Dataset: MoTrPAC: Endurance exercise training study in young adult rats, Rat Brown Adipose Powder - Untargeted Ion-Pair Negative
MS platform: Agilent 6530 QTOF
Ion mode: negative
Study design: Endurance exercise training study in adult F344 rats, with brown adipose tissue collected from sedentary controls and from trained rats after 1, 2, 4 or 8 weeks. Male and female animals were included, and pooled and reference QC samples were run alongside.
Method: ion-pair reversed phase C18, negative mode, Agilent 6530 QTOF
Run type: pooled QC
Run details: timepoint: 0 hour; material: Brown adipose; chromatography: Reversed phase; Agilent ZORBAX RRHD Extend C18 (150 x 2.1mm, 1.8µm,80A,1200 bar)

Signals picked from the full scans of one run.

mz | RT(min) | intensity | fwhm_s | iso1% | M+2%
716.460 | 16.58 | 2.2e3 | 9 | 47 | -
685.490 | 16.58 | 1.9e3 | 9 | 59 | -
748.486 | 16.60 | 3.7e3 | 10 | 37 | -
459.328 | 16.62 | 5.0e3 | 8 | 39 | -
571.374 | 16.62 | 3.4e3 | 9 | 44 | -
835.050 | 16.62 | 2.1e3 | 44 | - | -
793.578 | 16.62 | 2.1e3 | 10 | - | -
496.307 | 16.63 | 2.0e3 | 24 | - | -
826.017 | 16.63 | 1.9e3 | 63 | - | -
377.268 | 16.65 | 5.3e3 | 5 | 18 | -
953.041 | 16.65 | 4.2e3 | 68 | 36 | -
572.313 | 16.65 | 3.9e3 | 9 | 47 | 35
1039.231 | 16.65 | 3.1e3 | 39 | 26 | -
380.242 | 16.67 | 3.9e3 | 7 | 28 | -
214.181 | 16.67 | 2.8e3 | 16 | - | -
1174.959 | 16.67 | 2.2e3 | 31 | - | -
494.329 | 16.70 | 2.7e3 | 6 | - | -
545.282 | 16.73 | 3.1e3 | 29 | - | -
906.012 | 16.73 | 2.2e3 | 45 | - | -
552.086 | 16.75 | 2.1e3 | 32 | - | -
847.523 | 16.77 | 3.4e3 | 13 | 47 | -
544.281 | 16.78 | 6.9e3 | 74 | - | -
415.324 | 16.78 | 2.4e3 | 8 | - | -
590.392 | 16.80 | 2.2e3 | 11 | 38 | -
333.280 | 16.82 | 7.9e3 | 12 | 29 | -
762.539 | 16.82 | 7.9e3 | 28 | 49 | -
847.573 | 16.82 | 2.6e3 | 16 | - | -
976.245 | 16.83 | 7.2e3 | 7 | 40 | -
1061.223 | 16.83 | 6.2e3 | 7 | 36 | 17
762.579 | 16.83 | 6.2e3 | 30 | 36 | -
1146.201 | 16.83 | 5.4e3 | 6 | 38 | -
633.361 | 16.83 | 3.3e3 | 6 | 48 | -
368.242 | 16.85 | 5.9e3 | 7 | 18 | -
951.894 | 16.85 | 3.2e3 | 7 | - | -
885.597 | 16.85 | 2.6e3 | 10 | - | -
365.267 | 16.86 | 5.6e3 | 7 | - | -
793.533 | 16.86 | 2.7e3 | 20 | 67 | -
760.573 | 16.86 | 1.9e3 | 53 | - | -
369.301 | 16.90 | 2.3e3 | 9 | - | -
63.993 | 16.91 | 4.0e3 | 40 | - | -
832.307 | 16.91 | 2.7e3 | 7 | - | -
610.409 | 16.91 | 2.5e3 | 8 | - | -
613.383 | 16.93 | 5.3e3 | 8 | - | -
662.352 | 16.93 | 4.8e3 | 6 | 30 | -
1019.489 | 16.93 | 3.9e3 | 63 | - | -
708.495 | 16.93 | 3.6e3 | 21 | - | -
484.277 | 16.93 | 3.5e3 | 8 | - | -
729.594 | 16.93 | 3.5e3 | 21 | - | -
747.330 | 16.93 | 3.0e3 | 6 | 41 | -
917.285 | 16.93 | 2.1e3 | 6 | - | -
847.553 | 16.95 | 3.0e3 | 5 | - | -
1189.443 | 16.95 | 2.4e3 | 51 | - | -
449.944 | 16.95 | 2.1e3 | 18 | - | -
793.573 | 16.96 | 3.9e3 | 6 | - | -
729.645 | 16.98 | 7.4e3 | 22 | - | -
340.208 | 16.98 | 3.0e3 | 52 | - | -
878.655 | 16.98 | 2.7e3 | 24 | - | -
847.526 | 17.01 | 3.9e3 | 13 | 41 | -
360.299 | 17.01 | 2.2e3 | 5 | - | -
1011.862 | 17.03 | 5.4e3 | 9 | 76 | 44
359.296 | 17.03 | 5.0e3 | 6 | - | -
463.289 | 17.03 | 3.7e3 | 7 | - | -
1020.493 | 17.03 | 2.2e3 | 47 | - | -
1081.818 | 17.03 | 2.0e3 | 7 | - | -
686.453 | 17.03 | 1.9e3 | 6 | - | -
453.220 | 17.05 | 7.4e3 | 7 | 25 | -
674.496 | 17.05 | 7.0e3 | 7 | 44 | -
895.772 | 17.05 | 5.8e3 | 6 | 68 | -
532.249 | 17.05 | 3.5e3 | 7 | - | -
985.831 | 17.05 | 3.1e3 | 8 | 69 | -
462.201 | 17.05 | 3.0e3 | 10 | - | -
281.515 | 17.05 | 2.3e3 | 5 | - | -
383.190 | 17.05 | 2.1e3 | 5 | - | -
529.274 | 17.05 | 2.1e3 | 7 | - | -
753.524 | 17.05 | 2.0e3 | 6 | - | -
613.560 | 17.06 | 6.6e3 | 8 | 38 | -
1029.875 | 17.06 | 4.4e3 | 8 | 80 | 54
846.547 | 17.06 | 4.0e3 | 17 | - | -
535.223 | 17.06 | 3.5e3 | 8 | - | -
1082.835 | 17.06 | 3.1e3 | 8 | 56 | -
756.502 | 17.06 | 2.2e3 | 6 | - | -
282.252 | 17.06 | 1.9e3 | 31 | - | -
538.197 | 17.06 | 1.9e3 | 6 | - | -
1025.916 | 17.08 | 2.7e3 | 7 | 45 | -
568.317 | 17.08 | 1.9e3 | 23 | 41 | -
763.558 | 17.11 | 2.5e3 | 8 | - | -
572.313 | 17.13 | 4.6e3 | 8 | - | -
904.528 | 17.13 | 3.3e3 | 50 | - | -
1074.481 | 17.13 | 2.0e3 | 48 | - | -
491.191 | 17.15 | 4.0e3 | 7 | - | -
476.261 | 17.15 | 3.9e3 | 7 | - | -
564.346 | 17.15 | 3.2e3 | 7 | - | -
473.286 | 17.15 | 3.2e3 | 9 | - | -
1037.878 | 17.15 | 3.1e3 | 8 | - | -
479.235 | 17.15 | 2.2e3 | 6 | - | -
989.504 | 17.15 | 2.0e3 | 43 | - | -
820.636 | 17.16 | 6.4e3 | 7 | - | -
904.623 | 17.16 | 3.2e3 | 6 | - | -
850.635 | 17.16 | 2.2e3 | 8 | - | -
970.640 | 17.16 | 2.0e3 | 9 | - | -
1019.595 | 17.18 | 3.6e3 | 6 | 43 | -
836.629 | 17.18 | 2.1e3 | 12 | - | -
668.403 | 17.20 | 2.5e3 | 8 | - | -
1038.882 | 17.20 | 2.5e3 | 7 | 59 | -
1055.889 | 17.20 | 2.4e3 | 7 | 98 | -
836.549 | 17.20 | 2.0e3 | 20 | - | -
714.508 | 17.21 | 3.2e3 | 46 | - | -
1117.496 | 17.21 | 2.8e3 | 28 | - | -
383.317 | 17.21 | 2.6e3 | 4 | - | -
390.001 | 17.21 | 2.2e3 | 59 | - | -
605.408 | 17.21 | 2.2e3 | 7 | - | -
877.561 | 17.23 | 2.5e3 | 34 | - | -
847.574 | 17.26 | 3.3e3 | 7 | - | -
618.300 | 17.26 | 2.5e3 | 13 | - | -
947.543 | 17.28 | 5.2e3 | 29 | - | -
446.331 | 17.28 | 4.2e3 | 6 | 34 | -
877.569 | 17.28 | 2.8e3 | 10 | - | -
1116.492 | 17.30 | 6.1e3 | 28 | - | -
621.400 | 17.30 | 4.8e3 | 7 | 45 | -
373.311 | 17.30 | 3.5e3 | 5 | - | -
847.566 | 17.30 | 3.5e3 | 14 | - | -
590.446 | 17.30 | 2.8e3 | 7 | - | -
684.396 | 17.31 | 6.8e3 | 7 | 41 | -
706.380 | 17.31 | 2.3e3 | 7 | - | -
352.246 | 17.33 | 2.8e3 | 55 | - | -
598.517 | 17.33 | 2.3e3 | 16 | - | -
834.534 | 17.33 | 1.9e3 | 26 | - | -
1031.514 | 17.35 | 5.2e3 | 29 | - | -
472.346 | 17.36 | 3.7e3 | 6 | 33 | -
799.685 | 17.36 | 2.6e3 | 51 | - | -
877.560 | 17.40 | 3.9e3 | 11 | - | -
762.532 | 17.41 | 6.2e3 | 16 | - | -
379.283 | 17.41 | 3.2e3 | 7 | - | -
382.257 | 17.41 | 2.7e3 | 6 | - | -
414.330 | 17.41 | 2.3e3 | 28 | - | -
740.522 | 17.43 | 2.2e3 | 25 | - | -
965.911 | 17.43 | 2.0e3 | 7 | 60 | -
767.537 | 17.45 | 2.1e3 | 31 | - | -
